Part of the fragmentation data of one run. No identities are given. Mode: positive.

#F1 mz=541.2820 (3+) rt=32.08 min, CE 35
<mz>491.3350 497.9819 509.6559 525.6736 680.0362 736.5264</mz>
<intensity>12 3 9 5 5 100</intensity>

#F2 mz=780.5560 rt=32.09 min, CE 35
<mz>461.3837 500.4009 502.6729 520.3253 527.1647 568.2862 595.3837 597.6675 639.3017 644.5495 646.3531 649.9485 664.4254 682.2313 697.6730 721.4349 762.1981 764.4781</mz>
<intensity>12 33 100 85 12 19 33 14 17 11 16 12 20 23 20 15 27 12</intensity>

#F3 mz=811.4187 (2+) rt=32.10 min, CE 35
<mz>666.1909 680.2613 681.0860 722.9129 736.9026 737.8942 788.2613 788.9644 793.8720 802.1800 995.4564 1065.4165 1066.3726 1164.6255 1165.5583 1166.5149 1221.5671 1222.5271</mz>
<intensity>9 43 10 9 100 4 10 8 9 3 3 4 7 6 14 5 3 6</intensity>

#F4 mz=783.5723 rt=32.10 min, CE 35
<mz>426.6744 454.4493 471.8873 502.3818 503.3462 520.4214 521.4537 555.3655 564.6530 584.8322 599.5387 634.3808 642.6666 644.4869 671.4698 737.4455 739.6239 765.4391</mz>
<intensity>18 18 29 80 100 63 80 17 18 15 24 19 36 25 20 24 19 34</intensity>

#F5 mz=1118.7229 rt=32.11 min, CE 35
<mz>559.4191 564.1321 660.1038 682.3078 705.5387 763.3713 776.4987 777.3090 794.2237 818.5603 834.4604 837.5658 903.5757 920.6559 938.2483 956.3285 1006.3929 1068.7882</mz>
<intensity>8 11 15 17 18 7 9 10 32 5 7 37 4 11 18 100 11 9</intensity>

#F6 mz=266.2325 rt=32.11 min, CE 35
<mz>119.0011 166.1294 167.1136 194.9503 202.0746 225.0460 237.9845 239.0170 248.1668 249.1940</mz>
<intensity>3 16 5 4 55 3 100 4 7 17</intensity>

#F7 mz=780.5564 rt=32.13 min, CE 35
<mz>403.3552 500.4182 502.2504 520.3287 559.4061 583.7584 597.5415 639.4814 641.2715 665.1808 697.1801 718.5425 721.5009 736.3962 744.3748 746.2672 754.5983 762.2656</mz>
<intensity>32 91 100 16 30 31 46 35 41 27 90 68 14 49 17 18 72 42</intensity>

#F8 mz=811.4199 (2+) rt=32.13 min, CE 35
<mz>666.2165 666.9391 680.2151 681.0405 723.0013 728.3409 736.7995 737.4007 738.0195 788.5295 793.4697 1065.5280 1066.4524 1164.5417 1165.5730 1166.5581 1221.5383 1222.5161</mz>
<intensity>12 4 47 18 14 5 100 31 5 27 11 4 7 9 18 5 4 8</intensity>

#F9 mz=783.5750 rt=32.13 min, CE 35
<mz>343.2681 347.0729 443.4836 453.0623 502.4228 503.3761 520.4405 521.2943 571.2924 599.5023 610.5562 618.2262 654.1343 709.3792 739.4166 751.4608 765.3809 774.3829</mz>
<intensity>10 20 15 15 100 72 62 25 10 20 11 11 9 15 15 21 22 12</intensity>

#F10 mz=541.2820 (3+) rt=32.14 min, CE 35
<mz>491.3316 497.7631 509.7449 525.7381 680.5064 736.5084</mz>
<intensity>13 3 7 6 3 100</intensity>

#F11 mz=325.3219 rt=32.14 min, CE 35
<mz>269.2588 308.3445</mz>
<intensity>6 100</intensity>

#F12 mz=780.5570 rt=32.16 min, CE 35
<mz>293.1965 424.2237 482.3809 500.2576 502.2919 518.2033 520.2742 595.5259 615.1597 620.4802 650.4536 659.2689 686.6014 721.4020 728.5016 736.3537 762.4715 763.1671</mz>
<intensity>21 15 11 44 98 61 43 16 13 41 15 12 16 24 14 30 100 22</intensity>

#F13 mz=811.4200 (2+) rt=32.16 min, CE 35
<mz>665.8231 666.5379 680.3786 722.8120 723.6122 728.0563 736.7807 737.4642 788.5358 793.6605 802.1542 1065.5470 1066.4203 1164.5874 1165.5153 1166.5719 1221.4294 1222.5137</mz>
<intensity>4 15 55 12 5 8 100 41 26 9 5 4 8 7 17 8 5 9</intensity>

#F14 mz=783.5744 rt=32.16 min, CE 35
<mz>325.0929 384.3956 443.2359 469.2151 502.8275 503.5627 520.6086 521.5031 565.1113 569.4238 609.4308 634.6816 644.5826 654.1397 683.3598 743.4244 752.0565 765.6562</mz>
<intensity>16 15 29 18 54 100 52 29 10 11 16 21 14 26 27 9 14 36</intensity>

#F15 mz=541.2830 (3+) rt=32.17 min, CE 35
<mz>491.3456 497.7972 509.6793 525.6628 679.8052 736.5117</mz>
<intensity>12 4 8 5 3 100</intensity>

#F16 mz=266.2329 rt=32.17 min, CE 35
<mz>119.1189 166.0989 173.9417 202.0632 203.0371 223.0001 237.9747 239.1290 248.2111 249.1050 257.0895</mz>
<intensity>4 9 8 43 5 7 100 5 4 5 5</intensity>

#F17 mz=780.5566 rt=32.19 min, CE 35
<mz>397.9904 500.4386 502.3538 517.1614 518.3129 520.2695 582.1113 597.7579 626.6931 646.2465 650.4597 682.0556 700.6611 730.2484 736.4432 751.3005 759.7833 762.2706</mz>
<intensity>7 100 73 23 34 56 15 7 15 9 8 47 33 18 13 14 20 18</intensity>

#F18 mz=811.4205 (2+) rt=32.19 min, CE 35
<mz>666.2148 680.2015 681.0519 722.7897 723.4793 728.0244 736.8234 737.4694 788.5350 793.6618 802.1100 995.3752 1065.4102 1066.4662 1164.4651 1165.5258 1166.5487 1222.5642</mz>
<intensity>11 49 14 10 4 6 100 39 22 11 5 4 4 8 8 15 6 8</intensity>

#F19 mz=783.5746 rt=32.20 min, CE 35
<mz>317.2560 426.9560 454.3856 455.5104 502.5732 519.7540 520.4591 521.3368 569.3574 571.4015 577.1415 598.5438 610.9286 621.4897 636.5749 683.7279 685.7267 765.2270</mz>
<intensity>10 6 9 12 100 8 24 69 14 51 7 8 19 7 5 25 16 33</intensity>

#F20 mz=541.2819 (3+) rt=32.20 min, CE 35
<mz>491.3492 497.9833 509.7913 525.6434 680.0103 736.4769</mz>
<intensity>13 4 7 5 5 100</intensity>

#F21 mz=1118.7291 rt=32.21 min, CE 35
<mz>673.3865 705.4857 794.4310 818.3762 860.5994 884.3945 902.5316 920.4550 938.4419 955.6886 956.4310 1082.4727</mz>
<intensity>9 16 90 5 4 4 10 5 3 11 100 3</intensity>

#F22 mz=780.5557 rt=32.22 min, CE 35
<mz>382.1342 440.0783 500.4390 502.4447 517.1752 520.3957 588.4692 597.4752 600.4084 617.7717 641.7097 680.3528 717.4518 721.1191 722.5698 744.1938 752.9459 762.1797</mz>
<intensity>10 18 55 100 11 34 13 14 13 11 15 42 16 16 29 31 39 10</intensity>

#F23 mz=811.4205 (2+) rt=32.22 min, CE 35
<mz>666.2966 680.2169 680.8996 722.9598 728.0458 736.7877 737.5670 788.3201 788.9899 793.6780 802.1534 1065.5055 1066.4680 1164.4583 1165.5183 1166.4911 1221.4521 1222.5083</mz>
<intensity>16 44 18 18 6 100 33 21 8 12 6 5 8 7 23 6 5 10</intensity>

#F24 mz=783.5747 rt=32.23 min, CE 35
<mz>387.3173 431.0872 444.7206 487.5000 495.3827 502.4894 503.4295 520.2042 521.4473 534.0058 553.6801 572.2879 603.2106 604.9989 620.0097 687.4835 737.2933 765.1605</mz>
<intensity>18 13 11 21 11 100 65 16 51 11 27 11 16 22 23 11 14 19</intensity>

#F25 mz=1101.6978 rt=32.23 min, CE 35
<mz>339.2588 485.3000 486.2361 487.1892 505.1104 607.5475 608.4352 647.3198 648.3575 665.2321 666.2086 892.3480 893.3958 971.4170 989.3695 1044.5078 1083.8674 1084.6304</mz>
<intensity>15 23 17 9 4 8 5 22 25 80 100 5 9 12 8 18 8 49</intensity>

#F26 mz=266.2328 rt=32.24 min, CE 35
<mz>138.0670 166.0881 167.0367 174.0802 195.0765 202.0784 238.0115 249.1825</mz>
<intensity>5 8 12 4 8 41 100 5</intensity>

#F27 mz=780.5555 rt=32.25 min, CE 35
<mz>469.8979 500.5847 502.3716 503.3386 518.0894 520.3978 597.5035 618.3043 646.3223 663.0944 680.3289 698.8062 711.2070 721.6840 747.3743 748.2079 762.2938 763.2557</mz>
<intensity>24 63 100 24 53 64 26 24 30 23 29 46 54 22 25 22 99 39</intensity>

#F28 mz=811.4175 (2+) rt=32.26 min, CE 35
<mz>666.3719 680.2224 680.9176 723.0212 728.0179 736.4323 737.0925 788.2988 789.0610 793.6791 802.1660 1066.4097 1164.4548 1165.4847 1166.5024 1222.4954</mz>
<intensity>16 39 12 14 6 15 100 11 7 9 6 6 7 18 6 8</intensity>

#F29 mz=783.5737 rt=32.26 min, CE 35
<mz>308.0509 335.1669 502.4791 503.3445 520.3843 521.5718 536.8867 559.4615 571.2292 580.2537 611.2937 678.1514 683.5062 701.7788 709.5208 710.3573 726.0374 735.3438</mz>
<intensity>47 22 100 79 53 36 33 28 34 34 25 30 28 41 31 29 32 42</intensity>

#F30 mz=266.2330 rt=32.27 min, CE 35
<mz>119.1101 166.0984 167.0704 174.0676 175.0845 195.1252 201.9394 203.0242 238.0034 249.2006</mz>
<intensity>5 15 9 10 4 4 52 7 100 43</intensity>

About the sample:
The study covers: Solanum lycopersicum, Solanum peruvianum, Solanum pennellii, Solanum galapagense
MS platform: LTQ-FT (Thermo Fisher Scientific)
Sample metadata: tissue: fruit; cultivar: Micro-Tom; organism: Solanum lycopersicum
Dataset: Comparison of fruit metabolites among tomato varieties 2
